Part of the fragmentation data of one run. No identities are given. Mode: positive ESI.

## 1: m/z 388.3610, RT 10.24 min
296.333: 100.0
91.057: 31.8
297.340: 10.1
91.050: 6.5
331.233: 4.8

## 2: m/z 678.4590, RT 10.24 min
133.085: 100.0
661.455: 93.0
291.226: 65.8
177.110: 65.4
292.242: 42.5
175.103: 31.2
209.112: 27.6
662.465: 27.4
147.079: 27.2
209.121: 23.9

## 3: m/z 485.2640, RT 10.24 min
350.183: 100.0
153.129: 98.0
220.978: 70.6
155.153: 68.7
205.127: 63.7
121.068: 61.6
333.108: 59.8
394.292: 59.8
202.959: 57.8
165.097: 53.9

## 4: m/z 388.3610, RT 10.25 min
296.329: 100.0
297.338: 34.1
91.055: 33.6
91.050: 26.7
109.104: 12.3
285.218: 10.4
297.349: 8.6
91.062: 8.5
58.067: 7.5
272.237: 7.5

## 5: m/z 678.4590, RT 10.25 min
661.456: 100.0
133.087: 93.7
678.468: 79.5
291.231: 64.9
177.118: 37.5
291.243: 35.8
292.235: 30.3
131.081: 28.5
211.134: 24.7
335.261: 24.1

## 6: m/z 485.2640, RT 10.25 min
219.124: 100.0
220.969: 95.2
89.059: 69.0
445.266: 69.0
173.103: 64.3
333.105: 64.3
111.047: 61.9
363.217: 60.7
135.119: 53.6
202.960: 52.4

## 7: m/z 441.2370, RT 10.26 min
341.199: 100.0
441.233: 80.7
329.107: 78.1
121.068: 74.7
165.095: 71.1
365.194: 66.3
80.056: 62.6
322.367: 60.2
329.089: 50.7
424.322: 50.6

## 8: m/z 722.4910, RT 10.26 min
722.499: 100.0
133.087: 52.4
177.122: 31.7
705.475: 29.7
291.239: 28.0
706.482: 27.8
177.110: 25.4
89.059: 18.6
291.228: 18.1
335.259: 17.7

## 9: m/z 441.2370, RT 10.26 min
401.247: 100.0
330.099: 74.1
329.167: 44.8
138.141: 43.1
322.348: 38.8
189.017: 34.5
329.099: 34.5
424.261: 31.9
405.307: 28.5
163.118: 26.7

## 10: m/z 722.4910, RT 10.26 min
133.086: 100.0
705.481: 83.9
291.232: 83.2
177.109: 53.4
131.071: 43.0
706.484: 40.0
89.062: 36.2
133.094: 32.2
265.150: 28.8
265.162: 27.3

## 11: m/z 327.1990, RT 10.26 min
121.033: 100.0
226.881: 85.2
234.041: 77.7
287.120: 77.7
145.108: 74.1
161.100: 63.0
217.884: 61.1
218.098: 59.2
197.057: 53.7
123.083: 50.0

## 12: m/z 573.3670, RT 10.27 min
573.367: 100.0
133.092: 25.4
89.059: 23.6
133.084: 21.7
401.306: 14.9
513.363: 14.9
371.167: 14.5
292.236: 13.9
165.094: 13.0
499.314: 12.0

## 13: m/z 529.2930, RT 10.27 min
365.146: 100.0
365.162: 23.1
304.243: 13.0
249.197: 11.7
466.256: 11.6
454.791: 11.1
370.247: 10.2
89.059: 10.1
488.240: 9.9
121.066: 9.6

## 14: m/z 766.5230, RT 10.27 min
766.530: 100.0
749.506: 48.9
750.517: 29.8
133.086: 22.6
291.231: 21.6
177.115: 13.7
131.071: 13.7
175.096: 6.9
353.218: 6.9
265.161: 6.8

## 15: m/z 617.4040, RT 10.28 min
617.400: 100.0
291.234: 91.9
497.141: 61.4
247.201: 38.4
123.083: 37.5
133.089: 32.0
89.059: 29.4
536.137: 26.7
166.108: 26.2
248.217: 26.1

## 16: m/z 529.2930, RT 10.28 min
365.146: 100.0
471.279: 8.1
366.154: 7.8
121.066: 7.7
147.085: 6.2
133.090: 5.9
123.082: 5.2
247.167: 5.2
448.241: 5.1
437.208: 5.0

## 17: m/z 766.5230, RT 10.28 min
766.531: 100.0
749.514: 26.7
750.509: 15.5
133.083: 15.1
133.090: 13.0
177.116: 12.0
291.232: 10.2
221.138: 6.0
221.156: 6.0
335.258: 5.7

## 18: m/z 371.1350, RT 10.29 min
119.085: 100.0
247.994: 51.1
235.110: 24.6
151.091: 24.3
248.005: 23.4
121.096: 20.5
331.218: 14.1
123.125: 13.5
274.046: 11.4
125.137: 11.1

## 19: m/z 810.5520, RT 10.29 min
810.557: 100.0
793.529: 20.1
794.533: 18.8
133.086: 16.5
177.110: 6.1
89.063: 4.6
413.226: 4.2
291.241: 4.2
235.137: 3.4
667.389: 2.9

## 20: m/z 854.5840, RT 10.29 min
854.586: 100.0
837.561: 17.6
133.089: 6.6
175.097: 4.8
838.580: 3.9
309.202: 2.8
177.114: 2.3
485.307: 2.3
89.061: 2.0
441.274: 1.8

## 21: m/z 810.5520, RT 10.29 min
810.557: 100.0
793.526: 17.4
794.539: 16.4
133.085: 11.3
177.112: 7.4
291.232: 6.8
175.097: 4.2
265.162: 3.3
235.135: 3.2
793.562: 3.2

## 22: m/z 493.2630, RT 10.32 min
365.153: 100.0
89.057: 89.0
166.066: 86.7
147.082: 82.9
453.270: 68.8
374.219: 65.0
279.154: 62.5
316.198: 61.2
138.102: 57.3
223.092: 57.3

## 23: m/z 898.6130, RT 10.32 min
898.614: 100.0
881.580: 12.0
291.229: 3.5
309.192: 2.6
177.112: 2.3
335.261: 2.3
882.574: 2.1
631.265: 2.0
881.620: 1.9
764.899: 1.8

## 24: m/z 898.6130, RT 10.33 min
898.614: 100.0
133.085: 10.2
881.587: 10.1
567.271: 3.1
271.220: 2.4
769.061: 2.3
890.252: 1.9
585.418: 1.9
378.240: 1.7
548.833: 1.7

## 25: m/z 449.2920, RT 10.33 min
388.336: 100.0
449.295: 79.8
432.323: 77.1
393.268: 64.2
431.316: 57.4
361.335: 52.2
388.347: 51.4
361.305: 42.0
179.070: 36.0
307.272: 34.3

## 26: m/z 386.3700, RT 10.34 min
368.390: 100.0
338.375: 26.3
350.384: 17.6
369.390: 15.5
81.069: 13.7
95.090: 13.0
85.106: 11.6
201.159: 10.3
95.084: 9.8
347.158: 8.4

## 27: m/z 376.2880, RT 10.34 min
376.293: 100.0
163.082: 81.9
107.089: 77.6
123.082: 63.2
95.092: 60.3
319.189: 60.3
335.198: 57.5
188.046: 56.0
221.166: 54.6
277.222: 50.3

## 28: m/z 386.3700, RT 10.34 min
368.395: 100.0
338.378: 12.2
369.402: 12.1
161.137: 11.7
135.082: 9.1
351.370: 9.0
350.378: 8.6
305.225: 8.0
109.103: 7.5
350.390: 7.3

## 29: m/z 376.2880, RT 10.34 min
376.290: 100.0
137.107: 52.9
319.262: 52.9
138.142: 44.7
181.122: 35.0
322.218: 26.8
135.086: 23.8
151.148: 23.1
95.084: 22.3
124.036: 22.3

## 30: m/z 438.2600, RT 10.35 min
180.099: 100.0
363.184: 91.2
155.069: 71.9
436.206: 70.2
238.135: 68.4
226.126: 66.6
248.219: 63.1
279.101: 57.9
292.965: 57.9
138.094: 56.1

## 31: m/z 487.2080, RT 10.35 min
365.144: 100.0
365.163: 46.8
470.458: 36.8
305.171: 21.0
293.961: 18.4
239.106: 15.1
349.243: 14.8
383.266: 14.8
351.188: 14.1
413.189: 14.1

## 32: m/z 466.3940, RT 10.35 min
386.300: 100.0
385.306: 35.6
124.074: 21.9
387.294: 14.6
385.197: 11.8
421.288: 10.6
304.919: 10.0
429.018: 10.0
123.045: 9.8
160.098: 9.8

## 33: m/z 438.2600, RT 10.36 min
371.170: 100.0
416.253: 77.5
97.068: 47.8
393.218: 47.8
337.267: 46.7
357.144: 46.7
320.271: 43.5
345.129: 34.0
224.085: 32.9
300.176: 30.8

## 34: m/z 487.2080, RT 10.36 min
365.156: 100.0
365.138: 63.6
367.288: 35.8
367.277: 35.4
368.292: 26.4
442.370: 19.7
349.199: 19.0
447.264: 19.0
179.116: 16.4
452.322: 15.6

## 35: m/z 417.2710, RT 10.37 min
399.288: 100.0
225.176: 65.1
329.290: 44.3
399.306: 33.8
359.210: 25.9
117.093: 24.9
214.063: 20.9
377.206: 20.9
271.095: 19.9
307.233: 19.9

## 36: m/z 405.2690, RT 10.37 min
405.268: 100.0
365.199: 28.4
387.174: 28.3
347.258: 27.4
226.097: 24.8
366.198: 21.8
283.001: 20.1
331.262: 18.8
348.253: 17.5
361.320: 17.1

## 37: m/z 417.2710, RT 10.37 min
399.294: 100.0
400.290: 26.7
355.298: 23.7
356.304: 20.4
253.141: 19.2
109.101: 18.4
329.280: 17.8
376.319: 16.8
135.121: 12.9
334.278: 12.3

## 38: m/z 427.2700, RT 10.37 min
386.234: 100.0
315.097: 84.8
369.228: 78.8
157.095: 77.3
251.098: 69.9
218.092: 68.4
409.264: 66.9
259.099: 62.4
387.197: 55.0
257.153: 53.5

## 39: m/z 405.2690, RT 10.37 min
347.257: 100.0
318.294: 71.2
307.243: 55.8
387.293: 51.1
364.249: 45.4
151.077: 40.7
345.241: 39.7
345.275: 39.7
347.206: 39.1
181.083: 37.8

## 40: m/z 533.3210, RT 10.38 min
497.342: 100.0
497.362: 72.5
498.361: 58.4
445.336: 57.5
493.311: 57.5
335.207: 41.8
221.108: 41.0
460.321: 41.0
150.096: 39.2
445.321: 37.5

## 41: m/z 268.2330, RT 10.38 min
186.186: 100.0
102.094: 12.5
187.186: 12.0
88.076: 8.0
72.056: 5.8
95.087: 4.9
109.103: 4.5

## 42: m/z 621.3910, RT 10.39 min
621.392: 100.0
451.329: 19.4
279.166: 14.5
253.154: 12.5
319.176: 11.2
495.242: 11.2
279.098: 10.2
603.333: 9.9
248.139: 9.4
553.362: 9.2

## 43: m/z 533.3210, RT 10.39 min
497.346: 100.0
473.326: 50.2
479.289: 42.4
445.369: 32.0
263.166: 31.2
448.039: 30.1
272.294: 29.5
493.340: 27.3
515.377: 26.8
368.282: 26.8

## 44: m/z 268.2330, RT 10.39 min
186.187: 100.0
187.187: 21.7
88.077: 11.2
102.092: 10.1
130.125: 4.9
152.060: 4.6
116.110: 4.5
228.236: 4.5
83.091: 4.5

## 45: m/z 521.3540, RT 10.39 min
521.358: 100.0
481.220: 45.7
128.062: 43.6
195.107: 34.7
177.095: 23.7
503.340: 22.0
220.827: 21.2
294.187: 21.2
485.289: 20.3
447.302: 19.6

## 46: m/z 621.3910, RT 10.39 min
621.393: 100.0
584.446: 9.4
272.165: 7.9
293.171: 6.6
193.088: 6.1
339.183: 6.0
534.388: 5.9
265.106: 5.7
561.409: 5.3
541.338: 5.1

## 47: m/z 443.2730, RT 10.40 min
385.290: 100.0
386.302: 41.6
403.242: 16.8
335.193: 13.9
330.216: 12.1
192.122: 11.4
371.255: 10.4
398.227: 9.4

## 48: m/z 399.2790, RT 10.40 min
275.104: 100.0
315.161: 93.4
189.019: 67.0
273.076: 58.2
190.175: 47.2
382.272: 47.2
272.913: 46.1
278.993: 45.1
192.102: 38.5
210.061: 38.5

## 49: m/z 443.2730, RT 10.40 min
385.296: 100.0
426.284: 31.2
246.021: 21.4
123.119: 19.1
371.197: 17.7
188.121: 17.2
250.115: 15.4

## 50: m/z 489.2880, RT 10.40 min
489.283: 100.0
449.281: 32.6
366.160: 24.5
191.102: 21.5
139.090: 21.2
461.342: 18.6
333.244: 17.6
472.326: 16.9
109.103: 15.7
375.258: 15.7

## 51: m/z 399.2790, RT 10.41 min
115.045: 100.0
315.154: 100.0
171.004: 78.2
327.695: 76.3
189.018: 70.9
392.853: 61.8
358.217: 58.2
381.314: 54.5
368.890: 50.9
211.059: 49.1

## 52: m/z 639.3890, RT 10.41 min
639.385: 100.0
565.327: 8.5
361.290: 7.8
564.361: 6.3
621.390: 5.4
607.908: 5.0
350.878: 4.4
219.117: 4.1
567.325: 4.1
600.362: 3.8

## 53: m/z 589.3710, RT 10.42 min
589.373: 100.0
531.377: 20.4
301.081: 18.3
209.120: 16.7
191.181: 13.4
376.272: 13.4
475.282: 12.7
291.238: 10.9
549.285: 10.7
490.200: 10.3

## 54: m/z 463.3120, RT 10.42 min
363.292: 100.0
291.229: 86.0
349.262: 58.2
349.278: 55.6
463.312: 49.0
405.286: 26.6
249.180: 25.0
364.294: 24.8
363.305: 24.0
403.289: 20.6

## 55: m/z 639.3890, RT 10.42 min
355.189: 100.0
309.175: 82.2
595.400: 58.3
137.061: 54.4
558.550: 54.4
579.251: 53.0
523.103: 51.7
59.046: 50.4
301.150: 49.0
117.090: 46.4

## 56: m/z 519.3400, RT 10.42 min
519.334: 100.0
461.319: 35.5
438.156: 33.7
455.348: 31.0
337.223: 25.7
389.309: 24.3
406.304: 24.3
223.097: 22.0
438.170: 19.0
155.108: 18.0

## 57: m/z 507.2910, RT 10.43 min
379.213: 100.0
391.250: 71.3
467.245: 68.0
287.146: 60.2
417.335: 60.2
335.183: 56.4
385.123: 53.9
137.130: 50.0
216.938: 50.0
363.218: 50.0

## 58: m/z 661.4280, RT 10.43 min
472.710: 100.0
272.061: 78.1
531.348: 74.0
335.259: 50.0
523.430: 46.9
387.175: 45.8
111.010: 44.8
602.409: 44.8
247.206: 43.8
621.207: 38.5

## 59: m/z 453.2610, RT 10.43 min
168.064: 100.0
372.178: 88.3
331.256: 86.8
137.136: 85.3
371.163: 76.5
371.180: 70.1
413.957: 61.8
337.209: 58.8
361.240: 58.8
169.047: 57.4

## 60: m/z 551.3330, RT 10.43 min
491.374: 100.0
491.335: 54.0
140.075: 52.4
491.386: 50.8
163.081: 49.3
537.320: 42.2
339.310: 42.2
219.100: 40.7
505.343: 33.6
123.039: 32.9

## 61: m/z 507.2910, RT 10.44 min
292.115: 100.0
489.307: 96.3
346.060: 54.6
426.146: 52.3
123.083: 50.9
287.012: 47.2
445.365: 45.4
349.251: 42.6
363.188: 41.7
293.159: 37.1

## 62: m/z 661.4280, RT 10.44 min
661.435: 100.0
278.189: 14.0
361.219: 13.3
347.112: 11.0
277.153: 10.1
257.160: 9.8
295.115: 9.0
424.401: 8.1
431.265: 7.5
603.419: 6.6

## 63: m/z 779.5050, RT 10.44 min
779.513: 100.0
674.268: 2.0
517.260: 1.1
512.071: 1.1
686.793: 0.9
237.113: 0.9
379.223: 0.9
451.248: 0.9
726.403: 0.9
469.314: 0.8

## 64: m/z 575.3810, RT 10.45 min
123.078: 100.0
516.343: 86.2
197.122: 83.4
403.282: 73.5
284.125: 72.0
537.245: 62.2
501.225: 57.9
113.062: 56.5
119.049: 56.5
168.151: 50.8

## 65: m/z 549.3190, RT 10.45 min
489.310: 100.0
489.350: 58.4
223.095: 36.8
363.300: 36.3
337.164: 28.9
400.255: 28.4
429.307: 27.9
249.200: 26.8
509.261: 23.7
509.305: 22.6

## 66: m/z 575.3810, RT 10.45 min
297.242: 100.0
543.239: 97.1
515.242: 73.6
475.353: 69.1
363.242: 66.2
501.254: 66.2
403.279: 63.3
361.282: 61.8
405.267: 61.8
407.247: 51.5

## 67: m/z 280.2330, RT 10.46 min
95.085: 100.0
109.102: 82.5
202.049: 73.4
81.073: 65.8
119.086: 50.9
105.070: 48.3
91.056: 47.8
83.087: 40.9
93.071: 40.6
147.116: 39.0

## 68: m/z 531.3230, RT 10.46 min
397.348: 100.0
161.148: 44.4
377.233: 43.0
123.050: 42.2
471.309: 34.8
301.111: 33.3
303.222: 33.3
490.313: 30.4
486.317: 28.9
473.280: 28.1

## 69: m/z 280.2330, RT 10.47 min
95.087: 100.0
109.103: 48.2
81.070: 46.8
83.087: 38.6
69.071: 34.9
93.070: 26.9
147.119: 25.5
91.057: 24.2
202.054: 23.9
119.086: 23.8

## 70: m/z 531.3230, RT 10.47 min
531.316: 100.0
471.312: 25.7
443.327: 21.9
221.116: 20.7
175.155: 16.7
409.124: 15.7
277.144: 15.4
277.064: 15.1
303.200: 13.7
359.149: 13.7

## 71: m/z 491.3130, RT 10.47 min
431.280: 100.0
474.319: 47.6
263.169: 46.0
405.184: 40.3
112.047: 39.5
155.080: 39.5
166.103: 34.7
193.097: 32.3
221.117: 30.7
455.351: 30.7

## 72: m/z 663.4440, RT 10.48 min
137.063: 100.0
604.374: 76.6
526.275: 74.0
475.301: 71.4
491.312: 64.9
331.165: 59.7
281.169: 58.4
389.213: 58.4
239.132: 50.6
330.688: 49.4

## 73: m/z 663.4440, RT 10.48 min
663.440: 100.0
492.111: 9.4
421.258: 6.4
411.236: 6.0
405.280: 5.1
330.203: 4.9
449.174: 4.2
633.356: 3.9
164.087: 3.8
617.314: 3.8

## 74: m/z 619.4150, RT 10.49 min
560.349: 100.0
561.414: 98.1
105.072: 94.6
307.144: 81.8
561.309: 80.0
559.365: 72.0
211.103: 70.9
381.202: 67.3
333.178: 63.6
601.912: 63.6

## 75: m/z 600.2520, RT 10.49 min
133.086: 100.0
415.255: 37.1
526.281: 30.7
526.774: 19.0
177.115: 18.6
177.108: 16.2
335.185: 13.7
521.206: 12.6
521.222: 10.9
591.651: 10.8

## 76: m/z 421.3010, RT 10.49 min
363.289: 100.0
374.305: 59.2
421.296: 38.5
364.296: 32.2
281.194: 31.2
308.027: 29.8
361.272: 26.1
381.218: 25.6
239.051: 22.4
361.259: 21.0

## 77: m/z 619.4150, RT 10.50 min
573.309: 100.0
601.287: 100.0
517.385: 96.8
401.246: 93.6
531.416: 81.0
196.177: 76.2
335.174: 76.2
578.265: 74.6
321.175: 68.3
347.218: 63.5

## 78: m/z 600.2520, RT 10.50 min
133.089: 100.0
415.264: 67.5
177.112: 42.4
89.061: 37.2
415.247: 36.2
526.277: 33.5
526.781: 33.5
301.093: 16.8
137.109: 15.9
407.343: 14.8

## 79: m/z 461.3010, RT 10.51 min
403.291: 100.0
403.324: 74.6
402.324: 62.8
276.182: 53.2
249.189: 51.4
401.300: 50.0
263.173: 46.8
109.109: 42.8
331.274: 41.4
365.204: 33.3

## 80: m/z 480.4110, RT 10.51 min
398.359: 100.0
398.372: 60.7
319.163: 54.4
95.087: 44.4
399.368: 37.8
463.241: 37.8
124.077: 35.8
464.124: 34.8
320.179: 34.0
391.262: 33.3

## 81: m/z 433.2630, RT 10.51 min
375.228: 100.0
376.292: 82.8
251.108: 76.6
193.093: 72.9
333.253: 68.0
205.134: 60.6
375.251: 60.6
375.302: 60.6
376.274: 54.4
393.234: 53.2

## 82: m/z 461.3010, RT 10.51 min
403.282: 100.0
403.298: 62.7
387.293: 32.5
119.089: 27.0
234.231: 23.5
270.056: 22.5
317.245: 22.5
416.273: 22.0
403.316: 20.5
373.312: 20.0

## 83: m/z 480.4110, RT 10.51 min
398.366: 100.0
124.078: 71.7
156.057: 38.7
439.271: 35.5
237.158: 33.9
81.070: 32.8
150.104: 31.7
441.254: 28.5
158.113: 26.9
318.160: 24.2

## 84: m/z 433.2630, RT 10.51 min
339.293: 100.0
433.263: 89.5
333.204: 59.6
111.121: 48.5
415.295: 48.5
318.213: 46.5
207.098: 41.4
375.252: 38.4
95.089: 37.4
121.064: 35.4

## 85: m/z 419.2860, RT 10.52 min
331.299: 100.0
401.311: 93.3
419.282: 91.0
401.296: 47.7
107.089: 34.4
402.300: 27.6
359.244: 26.8
359.323: 26.7
361.238: 21.5
378.206: 14.1

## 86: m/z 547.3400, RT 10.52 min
401.320: 100.0
363.004: 83.1
222.122: 76.0
333.247: 64.8
506.290: 62.0
181.081: 56.3
487.248: 56.3
447.280: 53.5
389.275: 50.7
211.140: 49.3

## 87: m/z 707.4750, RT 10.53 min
586.182: 100.0
583.235: 43.8
650.449: 30.8
498.287: 28.3
558.085: 28.3
673.105: 27.9
199.152: 25.4
645.399: 20.9
430.698: 19.9
487.247: 19.4

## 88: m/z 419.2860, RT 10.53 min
401.307: 100.0
331.292: 25.9
402.305: 24.8
379.203: 16.3
357.311: 13.7
374.320: 12.4
337.205: 10.8
331.308: 10.1
332.296: 10.1
262.193: 8.8

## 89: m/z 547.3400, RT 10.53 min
193.124: 100.0
487.308: 95.9
480.533: 87.7
529.331: 83.6
253.147: 76.7
222.134: 75.3
181.094: 74.0
293.189: 74.0
133.094: 69.9
506.254: 67.1

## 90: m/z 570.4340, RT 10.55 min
133.090: 100.0
272.278: 97.3
299.097: 61.6
177.109: 39.7
177.115: 34.3
80.957: 33.5
427.319: 32.0
290.909: 30.4
549.828: 30.4
371.240: 29.6

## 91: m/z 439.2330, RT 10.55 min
267.148: 100.0
403.178: 84.9
261.229: 75.5
277.286: 73.6
136.120: 71.7
239.144: 71.7
319.262: 58.5
114.964: 56.6
183.067: 56.6
367.113: 56.6

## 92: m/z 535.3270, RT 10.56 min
535.326: 100.0
517.380: 34.6
495.287: 31.0
475.348: 28.4
431.322: 24.3
489.300: 24.3
208.112: 23.4
362.272: 21.2
225.142: 19.8
361.275: 19.3

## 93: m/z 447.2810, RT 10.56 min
447.277: 100.0
403.322: 82.2
389.271: 79.9
387.270: 71.5
389.252: 60.4
147.126: 45.3
374.156: 43.5
385.304: 43.5
137.144: 39.0
381.267: 35.5

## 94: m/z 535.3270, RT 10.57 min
491.288: 100.0
433.270: 92.4
153.167: 84.8
263.121: 78.8
477.292: 77.3
465.910: 75.8
461.321: 68.7
283.202: 66.7
272.134: 62.1
153.052: 60.6

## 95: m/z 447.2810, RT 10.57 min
333.209: 100.0
387.295: 81.6
249.189: 58.2
221.128: 45.9
407.270: 41.8
121.036: 37.8
347.219: 37.8
359.294: 36.7
346.244: 34.7
323.134: 33.7

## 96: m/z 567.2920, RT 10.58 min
435.282: 100.0
421.242: 63.6
421.256: 56.0
339.121: 54.5
435.266: 45.7
71.087: 44.1
429.309: 44.1
533.840: 40.4
165.059: 39.6
437.280: 37.3

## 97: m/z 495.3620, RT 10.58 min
133.087: 100.0
89.061: 56.8
460.326: 51.2
454.274: 35.5
221.157: 26.1
495.365: 21.9
377.355: 21.4
177.113: 20.4
477.228: 20.4
89.069: 19.8

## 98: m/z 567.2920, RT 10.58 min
435.276: 100.0
123.041: 53.3
421.255: 51.5
303.237: 49.6
311.228: 49.6
339.116: 46.9
525.335: 41.4
218.081: 37.7
393.298: 34.9
411.235: 32.2

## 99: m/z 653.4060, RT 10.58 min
376.327: 100.0
630.886: 84.1
533.356: 67.9
123.081: 61.9
635.367: 59.0
544.364: 50.1
593.442: 48.7
638.546: 48.7
181.085: 44.3
279.079: 42.8

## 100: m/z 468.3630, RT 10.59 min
133.084: 100.0
177.115: 85.6
133.091: 84.6
89.061: 81.0
385.182: 76.4
377.240: 58.1
428.008: 44.3
231.108: 43.6
268.126: 42.0
340.811: 42.0

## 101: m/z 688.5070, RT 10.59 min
133.088: 100.0
177.112: 53.4
89.066: 53.0
301.277: 22.2
671.505: 20.8
221.133: 20.4
257.247: 19.6
89.055: 19.6
688.508: 15.8
177.126: 14.9

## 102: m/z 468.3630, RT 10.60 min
133.087: 100.0
428.268: 76.2
386.186: 74.0
121.069: 66.7
133.096: 64.3
89.063: 51.3
277.178: 48.8
322.225: 47.6
204.982: 45.2
428.144: 44.1

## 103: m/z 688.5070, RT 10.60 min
133.089: 100.0
89.061: 98.3
133.083: 81.7
671.496: 80.2
177.108: 49.3
301.284: 40.3
133.096: 34.3
117.089: 31.2
559.353: 24.9
161.117: 23.3

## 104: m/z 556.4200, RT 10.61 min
89.061: 100.0
133.092: 87.6
177.113: 42.8
133.085: 35.0
213.226: 27.3
257.247: 25.7
257.263: 25.7
283.181: 16.3
279.103: 16.0
539.423: 15.7

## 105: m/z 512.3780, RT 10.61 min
133.088: 100.0
133.079: 43.0
413.811: 33.2
495.316: 32.2
455.337: 31.9
195.126: 29.8
360.408: 27.1
189.023: 21.0
348.158: 20.6
87.038: 20.3

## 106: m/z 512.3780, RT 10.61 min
133.088: 100.0
89.062: 98.8
194.100: 65.0
471.269: 56.3
370.803: 52.5
454.362: 52.5
127.085: 51.3
90.064: 46.3
133.096: 45.1
495.413: 43.7

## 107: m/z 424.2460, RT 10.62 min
384.218: 100.0
294.300: 90.8
121.100: 74.1
398.168: 74.1
380.400: 72.2
185.134: 68.5
337.144: 68.5
146.059: 64.8
175.023: 63.0
325.925: 61.1

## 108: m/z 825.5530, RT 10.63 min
825.544: 100.0
740.460: 11.8
333.208: 6.2
683.521: 5.4
524.282: 3.8
678.527: 3.8
420.227: 3.7
681.275: 3.7
745.185: 3.3
751.154: 3.3

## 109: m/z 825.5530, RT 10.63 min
825.558: 100.0
760.018: 4.4
179.134: 3.8
528.685: 3.5
790.924: 3.3
305.250: 2.8
470.753: 2.7
622.366: 2.4
115.072: 2.2
763.515: 2.2

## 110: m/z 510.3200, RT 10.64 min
311.295: 100.0
312.293: 7.0
312.308: 6.7
510.314: 5.9

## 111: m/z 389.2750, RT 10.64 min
331.267: 100.0
331.248: 26.5
308.183: 22.9
332.262: 15.7
271.170: 11.1
171.926: 10.4
333.155: 9.2
332.286: 7.7
371.315: 7.2
141.053: 6.5

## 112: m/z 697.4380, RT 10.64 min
697.447: 100.0
428.245: 6.1
520.284: 5.2
638.259: 4.5
350.186: 3.7
537.378: 3.7
360.126: 3.5
309.262: 3.0
583.267: 2.9
529.272: 2.7

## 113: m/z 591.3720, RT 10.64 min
591.373: 100.0
533.394: 9.6
531.372: 9.0
461.325: 7.2
435.297: 6.1
276.308: 6.0
405.204: 6.0
547.346: 6.0
544.268: 5.7
377.927: 5.2

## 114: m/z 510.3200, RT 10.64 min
311.296: 100.0
312.296: 7.0
510.322: 4.6

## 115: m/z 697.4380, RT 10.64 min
561.354: 100.0
559.891: 75.2
435.274: 73.8
376.178: 68.2
651.323: 65.4
153.130: 59.8
679.349: 58.5
419.311: 57.1
283.183: 55.7
477.325: 52.9

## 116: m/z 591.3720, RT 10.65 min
591.376: 100.0
473.331: 12.8
277.185: 12.0
218.102: 11.4
221.158: 10.0
147.129: 9.8
531.356: 9.0
107.092: 7.6
341.205: 7.0
494.345: 7.0

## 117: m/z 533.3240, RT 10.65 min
475.301: 100.0
473.329: 90.9
475.327: 75.4
319.075: 69.3
333.251: 65.9
306.179: 48.9
281.174: 44.3
163.018: 43.2
249.118: 43.2
233.117: 42.1

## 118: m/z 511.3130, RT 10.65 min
311.296: 100.0
312.319: 98.7
447.405: 71.8
311.311: 67.9
89.061: 64.1
184.090: 62.8
319.224: 61.5
226.087: 59.0
475.345: 52.6
107.090: 51.3

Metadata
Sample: run type: blank
Study: CoverCrop RootExudates LCMS/MS DDA
MassIVE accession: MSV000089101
